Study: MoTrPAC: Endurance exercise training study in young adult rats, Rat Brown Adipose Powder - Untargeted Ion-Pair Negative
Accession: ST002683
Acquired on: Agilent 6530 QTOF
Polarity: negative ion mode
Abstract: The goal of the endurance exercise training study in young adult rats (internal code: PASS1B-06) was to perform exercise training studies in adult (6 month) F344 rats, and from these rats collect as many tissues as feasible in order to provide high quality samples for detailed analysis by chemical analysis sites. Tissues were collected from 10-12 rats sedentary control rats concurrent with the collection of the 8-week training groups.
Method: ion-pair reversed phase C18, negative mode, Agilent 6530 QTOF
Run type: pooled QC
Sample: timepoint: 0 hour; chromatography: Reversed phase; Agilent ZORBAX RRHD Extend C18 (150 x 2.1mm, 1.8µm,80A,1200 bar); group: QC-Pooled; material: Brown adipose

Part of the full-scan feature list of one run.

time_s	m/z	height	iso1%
857	295.214	2.6e3	-
857	998.994	2.3e3	-
857	933.995	2.2e3	-
857	952.005	2.2e3	-
857	990.992	2.2e3	-
858	1122.974	4.6e3	-
858	1078.996	3.6e3	89
858	1170.998	3.5e3	-
858	1183.001	3.3e3	90
858	1106.998	3.2e3	-
858	1114.996	3.2e3	-
858	1191.002	3.2e3	-
858	1122.009	3.2e3	-
858	1092.006	3.1e3	-
858	1182.014	3.1e3	-
858	1132.010	3.0e3	-
858	1104.008	2.9e3	-
858	1023.999	2.9e3	-
858	1034.998	2.9e3	102
858	1040.988	2.6e3	-
858	1000.000	2.5e3	-
858	946.215	2.1e3	-
859	456.287	4.2e3	-
859	1144.008	3.4e3	-
859	1025.997	3.2e3	78
859	1136.009	3.2e3	100
859	1144.995	3.2e3	96
859	1142.007	3.1e3	-
859	1005.998	3.0e3	-
859	1066.002	3.0e3	-
859	1009.998	3.0e3	-
859	1160.997	3.0e3	-
859	329.194	2.8e3	-
859	995.982	2.7e3	-
859	1072.995	2.6e3	-
859	1018.004	2.6e3	-
859	352.229	2.5e3	-
860	527.293	3.4e3	-
860	1150.012	3.3e3	-
860	1187.001	3.2e3	-
860	1120.006	3.1e3	-
860	1058.002	3.1e3	-
860	1100.010	3.1e3	-
860	1098.006	3.0e3	-
860	970.002	3.0e3	-
860	1070.009	3.0e3	-
860	1176.011	2.9e3	-
860	1002.001	2.8e3	-
860	972.000	2.5e3	84
860	963.992	2.4e3	-
860	962.005	2.2e3	-
860	947.997	2.2e3	88
861	972.231	5.7e3	37
861	544.257	4.1e3	-
861	494.272	3.9e3	-
861	1124.003	3.4e3	-
861	1198.013	3.3e3	-
861	1072.005	3.3e3	-
861	1186.012	3.2e3	-
861	1079.999	3.1e3	-
861	1074.002	3.0e3	-
861	1060.002	3.0e3	-
861	1194.007	3.0e3	-
861	1096.007	2.9e3	-
861	1190.019	2.9e3	-
861	1092.997	2.8e3	-
861	1056.005	2.7e3	-
861	1042.990	2.7e3	-
861	1030.000	2.7e3	-
861	115.916	2.7e3	-
861	967.990	2.5e3	80
861	927.992	2.2e3	-
861	1024.995	2.2e3	-
862	744.923	4.3e3	-
862	1172.012	3.7e3	-
862	1039.999	3.2e3	-
862	1052.004	3.2e3	73
862	1148.009	3.2e3	-
862	1140.005	3.2e3	-
862	1062.004	3.1e3	-
862	1090.005	3.0e3	-
862	1088.005	3.0e3	-
862	1156.006	3.0e3	-
862	560.258	2.5e3	-
862	1056.987	2.3e3	-
862	825.983	2.2e3	-
863	350.110	1.0e4	-
863	572.286	5.4e3	49
863	435.084	5.0e3	-
863	605.031	4.2e3	-
863	1110.007	3.5e3	-
863	1086.007	3.4e3	-
863	1046.003	3.2e3	-
863	1084.004	3.1e3	-
863	1126.010	3.1e3	-
863	1042.000	3.1e3	-
863	1128.007	3.1e3	-
863	1134.011	3.0e3	-
863	1102.006	3.0e3	-
863	859.963	3.0e3	-
863	1180.013	3.0e3	-
863	989.998	3.0e3	-
863	1022.001	2.9e3	-
863	1007.996	2.9e3	-
863	774.978	2.9e3	-
863	307.145	2.8e3	-
863	1013.997	2.7e3	-
863	1012.002	2.7e3	-
863	1020.000	2.6e3	-
863	965.995	2.3e3	-
863	538.276	2.3e3	-
863	915.993	2.2e3	-
863	938.986	2.2e3	-
864	520.057	4.6e3	-
864	567.292	4.1e3	-
864	1112.009	3.6e3	-
864	1154.009	3.5e3	-
864	1106.009	3.3e3	-
864	1082.007	3.3e3	-
864	1170.012	3.2e3	-
864	1018.272	3.1e3	-
864	1068.004	3.0e3	-
864	1166.012	3.0e3	-
864	1069.998	2.7e3	-
864	985.999	2.6e3	-
864	931.988	2.4e3	-
865	979.981	7.2e3	-
865	389.293	6.3e3	30
865	440.141	5.5e3	-
865	1146.883	4.5e3	-
865	1076.003	3.9e3	-
865	1158.011	3.3e3	-
865	1118.006	3.1e3	-
865	892.969	3.1e3	-
865	1032.001	2.9e3	-
865	1063.996	2.9e3	83
865	1116.007	2.8e3	-
865	1114.009	2.6e3	-
866	948.236	8.9e3	39
866	503.296	6.6e3	-
866	723.013	3.1e3	53
866	1016.004	3.1e3	-
866	1138.010	3.0e3	-
866	1178.010	2.8e3	-
866	970.216	2.5e3	-
866	993.995	2.4e3	-
867	976.940	8.2e3	-
867	787.218	7.1e3	36
867	520.268	5.7e3	-
867	595.290	5.2e3	30
867	309.141	5.0e3	-
867	872.192	4.8e3	53
867	1042.139	4.4e3	45
867	379.140	3.3e3	-
867	1164.009	3.1e3	-
867	987.998	3.0e3	-
867	998.007	2.7e3	-
868	617.272	7.1e3	38
868	957.171	4.8e3	41
868	1192.014	3.6e3	-
868	1034.004	3.2e3	-
868	977.985	2.8e3	-
868	1122.991	2.8e3	-
868	1100.013	2.7e3	-
868	1079.001	2.4e3	-
868	1171.007	2.4e3	-
868	975.999	2.3e3	-
868	1125.003	2.3e3	-
868	981.994	2.3e3	-
869	891.964	9.3e3	-
869	503.362	7.5e3	-
869	1061.911	6.3e3	-
869	702.244	6.0e3	34
869	354.210	4.0e3	-
869	300.142	2.7e3	-
869	997.995	2.2e3	-
870	794.921	5.1e3	-
870	280.149	3.9e3	-
870	472.321	3.8e3	-
870	1094.004	2.9e3	-
871	496.292	4.9e3	-
871	1190.001	3.0e3	-
871	943.998	2.3e3	69
872	1066.275	3.8e3	46
872	291.186	3.3e3	-
872	1138.002	3.0e3	-
872	1108.009	2.9e3	-
872	1166.001	2.9e3	-
872	352.234	2.2e3	-
873	388.231	8.1e3	-
873	1166.659	4.8e3	-
873	1130.007	3.6e3	-
873	953.005	3.3e3	-
873	1079.998	2.7e3	-
874	564.295	7.9e3	-
875	768.210	5.4e3	-
875	974.257	4.2e3	46
875	283.231	4.2e3	-
875	581.313	4.1e3	-
876	683.235	8.5e3	37
